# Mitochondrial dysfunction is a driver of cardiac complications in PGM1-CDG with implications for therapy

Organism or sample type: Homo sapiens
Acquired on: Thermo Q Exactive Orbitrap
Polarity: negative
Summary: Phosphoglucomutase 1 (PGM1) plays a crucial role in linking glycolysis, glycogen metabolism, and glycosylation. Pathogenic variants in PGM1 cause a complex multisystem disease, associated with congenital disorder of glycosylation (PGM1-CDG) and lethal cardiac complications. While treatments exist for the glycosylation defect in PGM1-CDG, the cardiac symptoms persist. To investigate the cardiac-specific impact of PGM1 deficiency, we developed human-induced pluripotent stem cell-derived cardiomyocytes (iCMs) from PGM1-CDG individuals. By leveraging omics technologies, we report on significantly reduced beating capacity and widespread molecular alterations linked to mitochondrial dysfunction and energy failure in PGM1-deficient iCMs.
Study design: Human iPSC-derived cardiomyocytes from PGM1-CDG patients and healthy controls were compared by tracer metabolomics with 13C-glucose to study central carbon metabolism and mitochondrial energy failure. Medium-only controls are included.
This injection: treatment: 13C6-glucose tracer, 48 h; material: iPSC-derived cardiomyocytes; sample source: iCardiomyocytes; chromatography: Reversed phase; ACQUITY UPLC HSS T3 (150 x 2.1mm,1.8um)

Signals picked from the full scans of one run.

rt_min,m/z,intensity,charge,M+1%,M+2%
20.36,158.119,5.6e6,-,-,-
20.36,132.924,4.6e6,-,-,-
20.36,214.181,2.7e6,-,-,-
20.36,142.095,2.0e6,-,-,-
20.36,147.030,1.6e6,-,-,-
20.37,173.130,4.3e5,-,-,-
20.41,168.067,8.1e5,-,-,-
20.42,182.119,1.1e6,1,12,-
20.42,298.238,5.0e5,-,-,-
20.44,158.119,5.6e6,-,-,-
20.44,256.228,1.7e6,1,15,-
20.45,147.030,1.6e6,1,8,-
20.52,218.140,6.0e6,-,-,-
20.52,72.993,4.6e5,-,-,-
20.53,159.103,1.2e7,-,-,-
20.54,147.030,1.6e6,-,-,-
20.54,264.952,4.3e5,-,-,-
20.57,212.075,1.5e7,-,-,-
20.58,159.103,1.5e7,-,-,-
20.58,144.103,1.0e6,-,-,-
20.59,202.109,2.5e6,-,-,-
20.59,250.108,6.4e5,-,-,-
20.60,224.129,1.9e6,1,13,-
20.60,147.030,1.7e6,-,-,-
20.61,218.140,6.0e6,-,-,-
20.61,145.014,2.8e6,-,-,-
20.61,96.960,7.6e5,-,-,-
20.67,130.944,1.5e7,-,-,-
20.67,290.197,4.7e5,-,-,-
20.68,296.186,4.6e5,-,-,-
20.70,399.323,1.5e6,-,-,-
20.72,116.929,1.6e7,-,-,-
20.74,130.944,1.4e7,-,-,-
20.75,590.927,6.1e5,-,-,-
20.76,141.092,1.6e7,-,-,-
20.76,212.075,1.5e7,-,-,-
20.77,147.030,1.6e6,-,-,-
20.78,527.971,2.5e6,-,-,-
20.79,618.922,4.7e5,-,-,-
20.80,212.075,1.5e7,-,-,-
20.80,197.118,4.4e5,-,-,-
20.82,141.092,1.3e7,-,-,-
20.82,133.014,3.8e6,1,5,-
20.82,191.020,3.1e6,-,-,-
20.82,175.061,6.3e5,-,-,-
20.84,141.017,1.6e7,-,-,-
20.86,147.030,1.4e6,-,-,-
20.87,160.106,1.5e7,1,4,1
20.87,319.212,2.2e6,1,22,-
20.87,369.176,4.9e5,-,-,-
20.88,499.412,6.1e5,-,-,-
20.89,287.197,4.3e5,-,-,-
20.90,133.014,3.4e6,-,-,-
20.90,241.106,1.5e6,1,11,-
20.90,161.107,1.1e6,-,-,-
20.91,141.092,1.1e7,-,-,-
20.94,244.939,4.9e5,-,-,-
20.95,200.859,5.7e5,-,-,-
20.96,142.124,6.7e6,-,-,-
20.97,160.106,1.2e7,-,-,-
20.97,119.035,4.9e6,-,-,-
20.97,242.140,1.9e6,-,-,-
21.01,142.124,7.6e6,1,10,-
21.02,186.114,4.7e6,1,10,-
21.05,159.106,7.5e5,-,-,-
21.08,464.105,1.2e6,-,-,-
21.08,147.030,7.7e5,-,-,-
21.08,159.106,4.8e5,-,-,-
21.09,212.075,1.6e7,-,-,-
21.11,141.017,1.4e7,-,-,-
21.11,141.092,7.2e6,-,-,-
21.12,212.075,1.6e7,-,-,-
21.13,256.119,5.9e5,1,14,-
21.14,116.929,7.2e6,-,-,-
21.14,184.098,4.3e6,1,9,-
21.18,99.009,4.9e5,-,-,-
21.24,116.929,8.0e6,-,-,-
21.35,286.238,3.4e6,-,-,-
21.40,157.087,1.2e7,-,-,-
21.40,287.242,5.5e5,-,-,-
21.42,116.929,8.2e6,-,-,-
21.43,212.166,1.4e6,-,-,-
21.47,157.087,1.5e7,1,9,1
21.47,113.097,3.8e6,-,-,-
21.47,143.071,2.4e6,1,9,-
21.47,239.090,5.7e5,-,-,-
21.49,326.197,6.9e5,1,20,-
21.51,116.929,8.1e6,-,-,-
21.52,201.113,6.6e5,-,-,-
21.53,207.012,8.5e5,-,-,-
21.57,244.155,1.4e7,1,13,1
21.60,214.109,9.8e5,-,-,-
21.60,130.087,5.2e5,-,-,-
21.65,119.035,4.9e6,-,-,-
21.65,147.030,5.4e5,-,-,-
21.70,210.150,1.4e7,1,13,-
21.71,116.929,1.1e7,-,-,-
21.71,99.009,5.3e5,-,-,-
21.73,252.124,5.1e5,-,-,-
21.74,130.944,1.6e7,-,-,-
